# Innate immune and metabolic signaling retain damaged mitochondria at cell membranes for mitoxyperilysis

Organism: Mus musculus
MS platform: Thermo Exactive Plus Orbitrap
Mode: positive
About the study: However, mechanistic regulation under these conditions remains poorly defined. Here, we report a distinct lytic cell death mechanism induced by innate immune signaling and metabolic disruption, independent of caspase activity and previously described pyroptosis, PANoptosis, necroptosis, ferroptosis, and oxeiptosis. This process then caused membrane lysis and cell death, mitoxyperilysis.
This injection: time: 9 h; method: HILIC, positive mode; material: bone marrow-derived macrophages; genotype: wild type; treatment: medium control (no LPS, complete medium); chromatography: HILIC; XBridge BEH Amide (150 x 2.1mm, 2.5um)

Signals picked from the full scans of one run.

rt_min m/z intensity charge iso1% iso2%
14.99 146.165 5.3e6 1 6 -
14.99 662.529 3.0e6 - - -
15.03 196.865 2.9e7 - - -
15.03 198.862 2.8e7 - - -
15.03 314.778 2.5e7 - - -
15.03 430.695 1.9e7 - - -
15.03 432.693 1.8e7 - - -
15.03 316.775 1.7e7 - - -
15.03 312.781 1.5e7 - - -
15.03 372.737 1.1e7 - - -
15.03 490.651 1.1e7 - - -
15.03 488.654 1.1e7 - - -
15.03 434.690 9.7e6 - - -
15.03 374.734 9.4e6 - - -
15.03 200.859 9.1e6 - - -
15.03 428.698 7.9e6 - - -
15.03 492.648 7.4e6 - - -
15.03 606.568 7.1e6 - - -
15.03 608.565 6.6e6 - - -
15.03 318.772 5.1e6 - - -
15.03 604.571 4.8e6 - - -
15.03 666.523 4.7e6 - - -
15.03 664.526 4.6e6 - - -
15.03 782.439 4.4e6 - - -
15.03 548.610 3.9e6 - - -
15.03 376.731 3.9e6 - - -
15.03 486.657 3.7e6 - - -
15.03 610.561 3.4e6 - - -
15.03 780.442 3.4e6 - - -
15.03 784.436 3.2e6 - - -
15.03 724.481 3.1e6 - - -
15.03 436.687 3.1e6 - - -
15.03 668.520 3.0e6 - - -
15.03 546.613 3.0e6 - - -
15.03 494.646 2.9e6 - - -
15.03 550.607 2.9e6 - - -
15.07 80.948 2.1e8 - - -
15.07 82.945 7.6e7 - - -
15.07 256.820 2.9e7 - - -
15.07 254.823 2.1e7 - - -
15.07 258.817 1.3e7 - - -
15.07 138.906 9.2e6 - - -
15.07 140.903 6.2e6 - - -
15.07 260.814 3.0e6 - - -
15.10 220.909 7.1e7 1 2 65
15.10 278.867 1.7e7 - - -
15.10 280.864 1.7e7 - - -
15.10 174.014 1.3e7 - - -
15.10 418.829 1.0e7 - - -
15.10 302.912 9.2e6 - - -
15.10 360.870 9.1e6 - - -
15.10 224.903 8.4e6 - - -
15.10 340.820 8.0e6 - - -
15.10 230.938 7.6e6 - - -
15.10 162.951 7.0e6 - - -
15.10 304.909 5.3e6 - - -
15.10 442.873 4.9e6 - - -
15.10 444.870 4.5e6 - - -
15.14 244.953 1.6e8 1 4 32
15.14 140.068 6.5e7 1 5 -
15.14 326.956 1.8e7 1 5 30
15.14 257.147 1.7e7 - - -
15.14 466.918 1.4e7 - - -
15.14 384.915 1.1e7 - - -
15.14 548.921 9.8e6 - - -
15.14 630.923 8.9e6 - - -
15.14 468.915 8.1e6 - - -
15.14 386.912 7.2e6 - - -
15.14 550.918 6.3e6 - - -
15.14 172.980 2.9e6 1 14 -
15.18 408.959 4.0e7 1 8 30
15.18 490.962 3.1e7 - - -
15.18 572.965 2.1e7 - - -
15.18 654.967 1.7e7 1 16 27
15.18 254.982 1.5e7 1 5 -
15.18 736.970 1.5e7 1 24 25
15.18 492.959 9.9e6 - - -
15.18 418.988 4.6e6 - - -
15.18 500.991 4.2e6 1 13 -
15.18 695.968 2.8e6 1 52 -
15.21 818.973 1.2e7 1 24 28
15.21 194.022 7.3e6 - - -
15.21 358.027 5.0e6 1 9 6
15.25 748.991 3.0e6 1 37 9
15.29 830.995 3.1e6 1 53 9
15.29 871.995 3.1e6 1 43 -
15.29 789.993 3.0e6 1 60 -
15.29 582.994 2.8e6 1 13 -
15.33 185.115 3.3e8 - - -
15.37 203.052 5.2e6 1 7 -
15.40 761.515 2.8e6 - - -
15.44 515.007 1.8e8 1 14 -
15.44 433.004 1.8e8 1 11 -
15.44 351.000 1.1e8 1 9 -
15.44 186.118 2.9e7 - - -
15.44 802.015 1.0e7 1 18 -
15.44 271.002 6.2e6 - - -
15.44 802.517 4.4e6 1 11 -
15.48 597.010 1.0e8 1 16 4
15.48 679.011 7.9e7 1 18 -
15.48 761.013 5.6e7 - - -
15.48 843.016 4.9e7 1 21 5
15.48 226.105 1.2e7 1 8 -
15.48 884.018 7.7e6 1 18 -
15.48 308.107 6.3e6 1 11 -
15.48 720.013 5.8e6 1 16 -
15.48 843.517 3.8e6 1 12 -
15.48 884.519 3.2e6 - - -
15.48 204.123 3.1e6 1 11 -
15.59 162.050 4.0e7 1 5 -
15.59 326.055 2.8e7 1 9 2
15.59 572.064 9.7e6 1 16 -
15.59 490.062 8.3e6 1 12 3
15.59 408.058 6.4e6 1 11 -
15.59 654.067 4.4e6 1 23 8
15.59 244.053 4.1e6 1 9 -
15.59 736.069 3.8e6 1 24 -
15.63 226.045 8.0e6 1 8 -
15.63 391.049 3.9e6 - - -
15.63 390.050 3.3e6 1 14 -
15.63 637.057 3.0e6 - - -
15.67 169.986 1.2e8 1 3 5
15.67 333.991 7.0e7 1 6 4
15.67 580.000 4.8e7 1 12 3
15.67 497.997 3.7e7 1 9 4
15.67 415.994 3.2e7 1 7 4
15.67 251.988 3.0e7 1 4 5
15.67 148.004 2.8e7 - - -
15.67 662.003 2.2e7 1 16 2
15.67 744.005 1.6e7 1 16 3
15.67 826.008 1.2e7 1 21 6
15.67 644.993 1.0e7 1 13 7
15.67 398.984 8.7e6 - - -
15.67 562.990 7.3e6 - - -
15.67 480.988 6.9e6 - - -
15.67 316.982 5.2e6 - - -
15.67 726.995 4.6e6 - - -
15.67 808.998 3.6e6 - - -
15.67 834.513 3.2e6 1 22 -
15.70 205.068 2.7e7 1 6 -
15.78 226.105 2.5e7 1 9 -
15.78 308.107 8.4e6 1 11 -
15.78 167.031 6.0e6 - - -
15.78 204.123 4.4e6 - - -
15.81 203.052 5.2e7 1 6 1
15.81 160.034 1.2e7 1 6 -
15.81 802.015 9.8e6 - - -
15.81 324.040 8.3e6 1 12 -
15.81 720.013 5.9e6 - - -
15.81 802.517 4.6e6 1 12 -
15.81 570.049 3.2e6 1 16 -
15.81 488.046 3.1e6 1 15 -
15.85 183.099 3.7e6 1 11 -
15.89 762.017 1.1e7 1 23 -
15.89 884.018 7.5e6 1 20 -
15.93 843.517 4.3e6 1 13 -
15.93 884.520 3.9e6 - - -
15.93 761.515 2.9e6 - - -
16.00 270.001 3.6e7 - - -
16.00 635.048 5.6e6 1 19 -
16.00 389.040 5.6e6 1 13 -
16.04 225.034 1.0e7 1 6 -
16.04 165.013 3.0e6 - - -
16.04 553.047 2.7e6 - - -
16.12 268.998 5.2e8 - - -
16.12 517.012 5.3e6 1 11 -
16.12 435.008 4.4e6 - - -
16.15 284.071 4.9e6 - - -
16.19 775.085 2.5e7 1 22 3
16.19 857.088 1.4e7 1 25 5
16.19 809.051 4.2e6 - - -
16.19 768.049 3.8e6 - - -
16.19 816.087 3.4e6 - - -
16.19 686.047 3.1e6 - - -
16.19 727.048 3.0e6 2 52 -
16.23 611.080 6.0e7 1 18 3
16.23 693.082 4.9e7 1 18 3
16.23 864.123 4.0e6 1 31 -
16.23 734.084 3.6e6 2 46 -
16.26 261.087 1.5e9 1 8 4
16.26 283.069 4.7e8 1 8 5
16.26 365.072 1.4e8 1 11 5
16.26 447.075 1.2e8 1 12 4
16.26 239.106 8.2e7 1 8 4
16.26 499.186 7.2e7 1 16 9
16.26 543.150 6.9e7 1 14 6
16.26 529.079 6.6e7 1 16 4
16.26 625.151 5.5e7 1 17 7
16.26 707.154 5.0e7 1 23 6
16.26 521.168 4.6e7 1 16 8
16.26 789.157 4.1e7 1 24 5
16.26 871.159 2.5e7 1 29 6
16.26 803.228 2.2e7 1 27 12
16.26 885.231 1.4e7 1 34 12
16.26 781.246 1.1e7 - - -
16.26 262.087 7.7e6 - - -
16.26 666.153 7.2e6 2 48 -
16.26 262.085 7.2e6 - - -
16.26 741.120 6.5e6 1 18 -
16.26 659.118 6.2e6 1 17 -
